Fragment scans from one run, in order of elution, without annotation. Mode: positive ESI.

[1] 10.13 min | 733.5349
vs, >50%: [349.1953; 733.5338]
m, 4-15%: [350.1992; 731.5198]
w, <4%: [351.2022; 731.6384]

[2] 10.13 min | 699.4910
vs, >50%: [317.1712; 699.4895]
s, 15-50%: [184.0725; 333.1624]
m, 4-15%: [318.1767; 319.1834; 331.1441; 334.1714; 335.1793; 335.2674; 632.5515; 633.5655; 696.6122; 697.4902]
w, <4%: [316.1806; 333.0899; 381.3036; 383.3308; 632.4821; 634.5712; 697.5338; 697.6295]

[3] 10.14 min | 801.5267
vs, >50%: [733.5331; 734.5400]
s, 15-50%: [239.1235; 264.2673; 349.1994; 419.2720; 735.5367; 799.5792]
m, 4-15%: [234.1540; 236.2346; 240.1286; 265.2671; 367.3367; 421.2316; 435.2289; 437.2389; 602.5731; 731.5186; 733.4111; 797.6585; 799.4719; 799.6639]

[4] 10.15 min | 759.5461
vs, >50%: [757.5427; 759.5542]
s, 15-50%: [349.1893; 361.2400; 367.3327; 369.3423; 377.2285; 379.1968; 389.1992; 391.2077; 392.1998; 393.1880; 756.6638; 757.6583]
m, 4-15%: [161.1306; 368.3357; 375.2063; 375.2460; 377.3130; 378.2280; 391.1253; 756.5406]

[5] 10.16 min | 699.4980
vs, >50%: [333.1640; 699.4928]
s, 15-50%: [184.0726; 317.1712; 334.1663; 632.5543]
m, 4-15%: [316.1884; 318.1762; 319.1723; 333.0889; 335.1739; 335.2617; 632.4653; 633.4523; 633.5359; 633.5701; 634.5604; 697.5464; 697.6608]
w, <4%: [161.1311; 383.3310; 696.5876]

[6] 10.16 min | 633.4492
vs, >50%: [265.1026]
s, 15-50%: [175.0712; 267.1188; 633.4512]
m, 4-15%: [251.1264; 266.1033; 268.1202; 269.1256; 631.4654]
w, <4%: [147.1230; 149.1360; 193.0811; 251.1105; 253.0985; 630.6005; 630.6729]

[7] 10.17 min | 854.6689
vs, >50%: [854.6744]
m, 4-15%: [104.1074; 149.1329; 369.3533; 717.5065; 785.5157; 787.5492; 787.5916; 850.5884; 850.6408; 851.6078; 851.6544; 852.6445]
w, <4%: [137.1369; 193.1961; 226.9558; 243.2084; 370.3521; 718.5380; 719.5417; 786.5698; 789.5846]

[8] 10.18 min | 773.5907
vs, >50%: [389.2628; 771.5852; 773.5923]
s, 15-50%: [390.2654]
m, 4-15%: [371.2552; 391.2437; 392.2495; 405.2214; 743.6397; 770.5535; 771.6858]
w, <4%: [349.1896; 367.3303; 369.3491; 375.2236; 375.2997; 406.2235; 407.1911; 407.2337; 407.3235; 703.5220; 770.6718]

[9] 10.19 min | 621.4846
vs, >50%: [239.1232; 621.4787]
m, 4-15%: [225.1117; 237.1061; 240.1277; 253.1047; 253.1376; 540.0101; 619.4648]
w, <4%: [236.2321; 238.1153; 241.1426; 249.1128; 251.0861; 251.1244; 252.1278; 393.9683; 455.9904; 475.9900; 477.9896; 557.9969; 619.4018]

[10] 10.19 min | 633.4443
vs, >50%: [265.1045; 267.1167]
s, 15-50%: [269.1321; 633.4481]
m, 4-15%: [147.1185; 175.0729; 226.9488; 251.1245; 263.1182; 266.1107; 268.1212; 268.1509; 369.3392; 631.4695; 631.5272]
w, <4%: [193.0825; 253.1399; 264.1996; 268.0873; 269.0808; 281.1440; 630.6688]

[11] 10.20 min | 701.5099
vs, >50%: [184.0727]
s, 15-50%: [317.1712; 333.1647; 699.4966; 701.5093]
m, 4-15%: [318.2043; 319.1886; 334.1673; 335.1731; 335.2616; 383.3298; 632.5639]
w, <4%: [185.0632; 185.0751; 318.1799; 331.1541; 333.0913; 334.1316; 336.1678; 381.3089; 633.5248; 634.5647]

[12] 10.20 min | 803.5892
vs, >50%: [419.2722; 801.5988; 803.5889]
s, 15-50%: [239.1208; 420.2736; 437.2539; 733.5357; 734.5408]
m, 4-15%: [234.1646; 239.0860; 264.2724; 349.1698; 369.3565; 390.2482; 421.2107; 435.2329; 437.1711; 717.4998; 718.5193; 799.5963; 800.4995; 800.5964]

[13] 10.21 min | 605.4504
vs, >50%: [237.1077]
s, 15-50%: [605.4507]
m, 4-15%: [238.1109; 239.1223]

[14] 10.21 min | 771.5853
vs, >50%: [771.5862]
s, 15-50%: [389.2639]
m, 4-15%: [390.2681; 391.2395; 405.2227; 769.5697]
w, <4%: [341.2133; 371.2516; 392.2491; 400.2318; 401.2409; 403.2275; 404.2212; 405.3199; 406.2247; 632.5639; 637.4656; 638.4788; 743.6326; 768.5659; 768.6368; 769.6603]

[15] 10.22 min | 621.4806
vs, >50%: [239.1251; 621.4832]
m, 4-15%: [225.1125; 238.1110; 240.1287; 241.1382; 253.1046; 253.1373; 254.1424; 255.1114; 413.9735; 475.9969; 477.9930; 540.0014; 558.0205; 619.4599]
w, <4%: [237.1018; 248.9778; 252.1245; 393.9647; 540.9924; 619.5850]

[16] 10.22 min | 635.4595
vs, >50%: [265.1037; 267.1201; 269.1339]
s, 15-50%: [253.1391; 268.1273; 632.5540; 633.4453; 633.5518]
m, 4-15%: [158.9575; 175.0763; 221.1121; 253.0967; 254.1443; 266.1077; 268.0979; 270.1253; 282.1689; 283.1503; 285.1338; 285.1656; 632.4885; 633.5023]

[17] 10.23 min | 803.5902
vs, >50%: [419.2746; 801.5974; 803.5789]
s, 15-50%: [239.1244; 733.5335]
m, 4-15%: [234.1569; 241.1331; 349.1657; 369.3542; 405.2699; 419.2039; 420.2726; 421.2629; 433.2159; 433.2516; 435.2312; 437.2624; 717.5037; 718.5013; 734.5386; 799.5642; 800.5858]

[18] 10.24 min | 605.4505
vs, >50%: [237.1077]
s, 15-50%: [605.4493]
m, 4-15%: [238.1119; 239.1230]
w, <4%: [602.5435; 603.5488]

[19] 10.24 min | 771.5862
vs, >50%: [771.5829]
s, 15-50%: [389.2633]
m, 4-15%: [390.2659; 391.2464; 405.2254; 769.5715]
w, <4%: [341.2069; 359.2196; 371.2574; 391.1973; 401.2103; 401.2337; 402.2202; 403.2137; 403.2404; 405.3132; 406.2238; 407.2351; 743.6381; 767.5781; 768.5556; 769.6680]

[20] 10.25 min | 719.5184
vs, >50%: [351.1742; 719.5186]
s, 15-50%: [352.1785; 365.1920; 717.5095]
m, 4-15%: [349.1677; 349.2794; 716.5205; 717.6210]
w, <4%: [333.1751; 349.1314; 349.2272; 350.1667; 350.1871; 350.2860; 353.1806; 366.1952; 369.3357]

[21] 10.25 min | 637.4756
vs, >50%: [253.1407; 267.1196; 269.1330; 635.4607; 637.4795]
s, 15-50%: [236.2431; 261.1066; 266.1074; 266.1401; 268.1203; 268.1505; 283.1689; 285.1628; 357.2434; 634.4771]
m, 4-15%: [265.0880; 265.1074; 282.1593; 385.2605; 634.4400; 634.5286; 635.3828]

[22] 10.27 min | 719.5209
vs, >50%: [351.1756; 719.5151]
s, 15-50%: [352.1764]
m, 4-15%: [349.1645; 349.2841; 365.1895; 653.5038; 717.5092; 717.6255]
w, <4%: [307.1862; 350.1979; 350.2800; 351.2649; 353.1826; 369.3491; 716.5304]

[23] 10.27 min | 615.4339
vs, >50%: [247.0894]
s, 15-50%: [615.4320]
m, 4-15%: [147.1135; 161.1327; 248.0960; 249.1098; 357.2278; 369.3470]
w, <4%: [109.1003; 121.1025; 123.1121; 133.1040; 135.1158; 149.1300; 175.1482; 215.1850; 237.0899; 335.2559; 358.2406; 612.5653; 613.5859]

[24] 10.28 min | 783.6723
vs, >50%: [783.6742]
m, 4-15%: [236.2316; 264.2662; 403.2516; 415.3304; 781.5267; 781.5945; 781.6418]
w, <4%: [250.2458; 265.2612; 355.1455; 369.3439; 389.2609; 391.2281; 404.2480; 415.1682; 415.2076; 417.2208; 418.2066; 419.2084; 717.5159; 780.6009]

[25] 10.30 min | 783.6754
vs, >50%: [783.6734]
m, 4-15%: [264.2657; 415.3270; 781.5757; 781.6438]
w, <4%: [236.2298; 265.2710; 369.3470; 370.3549; 401.2291; 403.2480; 405.2264; 413.1929; 415.1981; 416.1997; 416.3302; 417.2256; 418.2354; 604.5989; 718.5047; 780.6169; 781.5302]

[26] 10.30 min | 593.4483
vs, >50%: [225.1075]
s, 15-50%: [593.4464]
m, 4-15%: [223.0940; 226.1147]
w, <4%: [121.1062; 133.1020; 147.1155; 161.1346; 210.1537; 218.1696; 222.1151; 224.1291; 227.1182; 228.1585; 283.2685; 287.2774; 312.3192; 369.3516; 591.4987]

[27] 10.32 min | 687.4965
vs, >50%: [335.1805]
s, 15-50%: [687.4945]
m, 4-15%: [247.0865; 321.1631; 323.1859; 336.1820; 685.4304]
w, <4%: [308.2104; 319.1473; 337.1879; 383.3206; 616.4397; 685.5369; 685.6239]

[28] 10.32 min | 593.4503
vs, >50%: [225.1089]
s, 15-50%: [593.4497]
m, 4-15%: [161.1290; 223.0974; 224.1236; 226.1132; 591.4528; 591.4896]
w, <4%: [95.0850; 109.1022; 135.1408; 147.0992; 147.1130; 175.1473; 193.1252; 223.0457; 225.0127; 227.0484; 243.2136; 337.2764; 340.3285; 369.3560]

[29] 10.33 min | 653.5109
vs, >50%: [283.1475; 651.4864; 653.5090]
s, 15-50%: [251.1262; 269.1736; 650.4812; 651.4094]
m, 4-15%: [147.1212; 237.1462; 247.0837; 252.1258; 268.1439; 269.0843; 270.1385; 281.1291; 282.1326; 284.1575; 285.1622; 369.3564; 370.3396; 650.4114; 651.3455]

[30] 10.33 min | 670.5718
vs, >50%: [670.5685]
s, 15-50%: [602.5413; 668.5773]
m, 4-15%: [109.1018; 215.1687; 233.1171; 237.1046; 247.0916; 299.1438; 300.1543; 305.1295; 327.2236; 361.2746; 369.3489; 415.2855; 416.2715; 477.1728; 603.5390; 605.4453; 605.4756; 667.4930; 667.5692]

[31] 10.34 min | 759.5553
vs, >50%: [377.2273; 757.5419; 759.5560]
s, 15-50%: [349.1924; 378.2331; 391.2055; 393.2281; 757.6435]
m, 4-15%: [350.1941; 361.2317; 369.3497; 375.2484; 379.2110; 389.1842; 390.2188; 392.2083; 394.2262; 395.2114; 405.2621; 756.5547; 756.6133; 756.6641]

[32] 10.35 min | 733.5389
vs, >50%: [363.1761; 731.5197; 733.5397]
s, 15-50%: [335.1790; 349.1976; 363.2980; 364.1828; 364.2819; 365.1907; 731.6402]
m, 4-15%: [201.1638; 333.1764; 336.1836; 350.2030; 351.1732; 363.1060; 366.1952; 367.3369; 369.3453; 730.5111; 730.5414; 730.5760]

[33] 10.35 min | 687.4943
vs, >50%: [335.1784]
s, 15-50%: [336.1829; 383.3346; 685.4236; 687.4929]
m, 4-15%: [184.0756; 290.2097; 308.2239; 319.1522; 321.1683; 323.1794; 616.4484; 685.5318; 685.6148]
w, <4%: [247.0873; 248.0968; 305.1352; 317.1356; 320.1560; 334.2052; 335.0768; 337.1880]

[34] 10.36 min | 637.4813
vs, >50%: [269.1363; 637.4771]
s, 15-50%: [267.1164; 268.1538; 270.1377; 635.4736]
m, 4-15%: [209.1201; 226.9472; 239.0975; 239.1254; 265.1046; 268.1225; 269.0764; 282.1663; 285.1590; 634.4775]
w, <4%: [161.1348; 240.1181; 266.1298; 283.1553; 357.2275; 370.3177]

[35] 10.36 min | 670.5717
vs, >50%: [670.5732]
s, 15-50%: [299.1412; 415.2831; 602.5425; 667.4749; 668.5764]
m, 4-15%: [142.9477; 253.1398; 300.2217; 305.1336; 307.1387; 333.2494; 361.2705; 369.3520; 387.2468; 477.1519; 479.1755; 603.5460; 605.4628; 667.4198; 667.5858; 668.5190]

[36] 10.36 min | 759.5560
vs, >50%: [377.2275; 759.5544]
s, 15-50%: [349.1973; 378.2319; 389.1970; 391.2068; 393.2245; 757.5381]
m, 4-15%: [184.0695; 223.1236; 361.2265; 369.3442; 375.2222; 375.2528; 392.2051; 393.1810; 394.1895; 394.2253; 395.2122; 756.5480; 756.6311; 757.4138]

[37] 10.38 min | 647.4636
vs, >50%: [279.1185]
s, 15-50%: [280.1230; 647.4642]
m, 4-15%: [175.0720; 281.1344; 283.1490]
w, <4%: [251.1210; 260.2261; 265.0995; 282.1326; 282.1631; 369.3470; 644.4240; 645.4799]

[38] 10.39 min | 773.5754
vs, >50%: [773.5756]
s, 15-50%: [389.2615; 391.2425; 405.2197; 640.5603; 770.5631; 771.5704]
m, 4-15%: [349.1977; 369.3365; 389.2005; 390.2689; 391.1817; 401.2279; 402.2339; 403.2007; 405.1619; 406.2317; 407.2352; 640.5154; 641.5665; 743.6478; 769.5534]

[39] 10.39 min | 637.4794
vs, >50%: [267.1210; 269.1327; 635.4643]
s, 15-50%: [239.1247; 266.1360; 268.1532; 270.1398; 637.4767]
m, 4-15%: [161.1255; 209.0999; 209.1221; 225.1101; 226.9405; 235.0931; 236.2381; 240.1207; 253.1355; 265.1031; 266.1073; 268.0693; 357.2233; 369.3511]

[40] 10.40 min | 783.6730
vs, >50%: [783.6725]
m, 4-15%: [415.3280]
w, <4%: [236.2386; 264.2630; 349.1497; 389.2641; 391.2380; 403.2474; 405.2139; 415.2085; 416.3324; 417.2228; 419.2448; 713.5004; 714.5235; 716.5387; 717.5089; 718.5184; 780.6149; 781.5069; 781.5671; 781.6526]

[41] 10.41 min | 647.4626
vs, >50%: [279.1172]
s, 15-50%: [280.1236; 281.1344; 647.4602]
m, 4-15%: [175.0733; 282.1693; 283.1480; 644.4212]
w, <4%: [127.0351; 161.1368; 193.0844; 265.0997; 645.4521; 645.5637]

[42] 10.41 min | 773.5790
vs, >50%: [773.5905]
s, 15-50%: [389.2626; 405.2216; 771.5695]
m, 4-15%: [390.2717; 391.2133; 391.2460; 401.2294; 406.2126; 407.2103; 407.2324; 640.5638; 769.5809; 770.5659]
w, <4%: [356.2212; 367.3401; 375.3037; 388.2437; 402.2321; 403.2390; 407.3309; 743.6430]

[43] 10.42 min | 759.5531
vs, >50%: [759.5505]
s, 15-50%: [377.2263; 757.5464]
m, 4-15%: [184.0756; 223.1297; 225.1443; 349.1926; 369.3509; 375.2135; 378.2315; 379.2168; 389.1894; 391.2058; 392.1953; 393.1991; 394.2204; 757.6470]
w, <4%: [373.1973; 390.1948; 405.2589; 756.5511; 756.6249]

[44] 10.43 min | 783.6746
vs, >50%: [783.6740]
m, 4-15%: [415.3292]
w, <4%: [264.2650; 369.3545; 383.3311; 384.3274; 389.2619; 403.2476; 405.2375; 413.2102; 415.2101; 415.2599; 416.2133; 416.3370; 417.2180; 419.2383; 646.5825; 713.4850; 718.5143; 780.6056; 781.5720; 781.6542]

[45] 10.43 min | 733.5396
vs, >50%: [733.5392]
s, 15-50%: [349.1962; 363.1793; 365.1915; 731.5227; 731.6409]
m, 4-15%: [316.1856; 348.2085; 350.2008; 362.1931; 363.2992; 364.1795; 364.2837; 366.1937; 369.3439; 730.5361]
w, <4%: [147.1147; 161.1381; 351.1886; 365.2866; 369.2861; 731.4006]

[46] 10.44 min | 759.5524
vs, >50%: [759.5551]
s, 15-50%: [377.2277; 391.2040; 757.5485]
m, 4-15%: [193.0845; 225.1456; 349.1965; 350.1980; 369.3494; 378.2364; 379.2142; 389.1862; 392.2056; 393.1792; 393.2286; 394.2191; 756.5701; 756.6273; 756.6571; 757.4425; 757.6489]
w, <4%: [375.2175]

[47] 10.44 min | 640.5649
vs, >50%: [640.5636]
s, 15-50%: [637.4767]
m, 4-15%: [253.1352; 269.1355; 274.1067; 637.4147; 637.5394; 638.4553; 638.4838; 638.5338]
w, <4%: [104.0614; 121.1026; 149.1322; 220.1307; 268.1153; 268.1625; 270.1355; 271.1378; 273.0746; 283.2581; 637.2892; 638.6173]

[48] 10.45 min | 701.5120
vs, >50%: [184.0728; 333.1666; 701.5058]
s, 15-50%: [319.1844; 321.1660; 331.1479; 334.1665; 335.1790; 383.3288; 699.5065]
m, 4-15%: [161.1367; 185.0763; 317.1743; 318.1947; 322.1742; 332.1529; 336.1742; 336.1967; 336.2543; 384.3328]
w, <4%: [239.1268; 335.2645]

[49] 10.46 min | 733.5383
vs, >50%: [349.1971; 733.5373]
s, 15-50%: [363.1740; 365.1921; 731.5236; 731.6493]
m, 4-15%: [350.2009; 363.3000; 364.1853; 364.2776; 366.1936; 730.5330]
w, <4%: [316.1887; 348.2143; 351.1710; 351.1984; 362.1666; 362.1935; 365.1047; 365.2829; 369.3497; 730.6332]

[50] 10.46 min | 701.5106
vs, >50%: [184.0723; 333.1648; 701.5131]
s, 15-50%: [334.1703; 383.3250]
m, 4-15%: [317.1692; 319.1855; 320.1956; 321.1645; 331.1527; 335.1804; 336.1802; 384.3325; 699.4952; 699.5499]
w, <4%: [175.1488; 185.0781; 315.1533; 332.1429; 336.2549; 369.3501; 635.5205]

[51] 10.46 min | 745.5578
vs, >50%: [743.5680; 745.5513]
s, 15-50%: [349.1975; 361.2326; 363.1784; 375.2107; 377.2268; 379.2048; 678.6038]
m, 4-15%: [239.1191; 343.2255; 365.1915; 369.3546; 376.2080; 378.1915; 378.2422; 380.2093; 607.4586; 679.5997; 725.5417; 726.5505; 742.5067]

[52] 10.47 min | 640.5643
vs, >50%: [640.5593]
s, 15-50%: [637.4774; 638.4849]
m, 4-15%: [145.1020; 147.1148; 239.1062; 240.1229; 253.1407; 268.1525; 269.1372; 273.1028; 274.1022; 276.1120; 277.1364; 637.3782; 637.4322]
w, <4%: [239.1322; 255.2055; 269.1076; 271.1458; 275.1178; 385.2608]

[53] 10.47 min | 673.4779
vs, >50%: [305.1341]
s, 15-50%: [306.1407; 673.4799]
m, 4-15%: [193.0804; 239.1270; 307.1472; 607.4694]
w, <4%: [147.1140; 238.1405; 305.0544; 307.2386; 308.1797; 309.1594; 309.1871; 310.1568; 670.5093; 670.5783; 670.6403; 671.4780; 671.5795]

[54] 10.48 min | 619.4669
vs, >50%: [251.1240]
s, 15-50%: [237.1087; 238.1418; 252.1288; 619.4660]
m, 4-15%: [253.1349; 539.9968]
w, <4%: [239.1135; 247.0917; 254.1482; 260.2356; 455.9894; 477.9955; 616.5697; 617.3557]

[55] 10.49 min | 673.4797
vs, >50%: [305.1330]
s, 15-50%: [306.1353; 673.4773]
m, 4-15%: [193.0858; 239.1230; 307.1502; 308.1823; 607.4654; 671.5781]
w, <4%: [221.1146; 295.1530; 307.1149; 309.1724; 603.5616; 607.4276; 608.4673; 670.5765; 670.6402; 671.6609]

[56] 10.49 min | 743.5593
vs, >50%: [365.1916; 743.5611]
s, 15-50%: [375.2096; 377.2248; 741.5326]
m, 4-15%: [209.1198; 343.2202; 349.1975; 359.2126; 361.2320; 363.1853; 366.1998; 373.1894; 374.1907; 376.2182; 378.2366; 379.2099; 607.4595; 678.5984; 725.5431; 740.5175; 741.6439]

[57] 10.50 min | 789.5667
vs, >50%: [787.5824; 789.5631]
s, 15-50%: [421.2137; 785.6833; 786.5818]
m, 4-15%: [147.1126; 253.1359; 367.3259; 369.3586; 391.2419; 403.2038; 404.2477; 405.2625; 419.2116; 422.2180; 423.2307; 542.4923; 666.4812; 725.5152; 725.5616; 785.5595; 786.6625]

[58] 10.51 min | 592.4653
vs, >50%: [224.1247]
s, 15-50%: [592.4630]
m, 4-15%: [225.1210]
w, <4%: [239.1160]

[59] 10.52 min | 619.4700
vs, >50%: [251.1239]
s, 15-50%: [237.1107; 238.1389; 253.1409; 619.4666]
m, 4-15%: [239.1441; 249.1077; 252.1251; 260.2385; 540.0099; 617.4279; 617.4638]
w, <4%: [239.1173; 250.1095; 250.1759; 253.0828; 291.9399; 455.9847; 475.9890; 616.5103; 616.5638; 617.5620]

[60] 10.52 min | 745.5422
vs, >50%: [365.1925; 743.5550; 745.5421]
s, 15-50%: [366.1948; 375.2137; 376.2162; 377.2249; 379.2090]
m, 4-15%: [343.2296; 349.2013; 361.2285; 363.1821; 364.1834; 373.2063; 377.1645; 378.1904; 378.2264; 380.2000; 383.3288; 678.5990; 742.5403; 742.6168]

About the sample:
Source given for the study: animalia
Mass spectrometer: maXis
Preparation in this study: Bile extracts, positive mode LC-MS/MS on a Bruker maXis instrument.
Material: intestine
Method: positive mode LC-MS/MS, maXis
Data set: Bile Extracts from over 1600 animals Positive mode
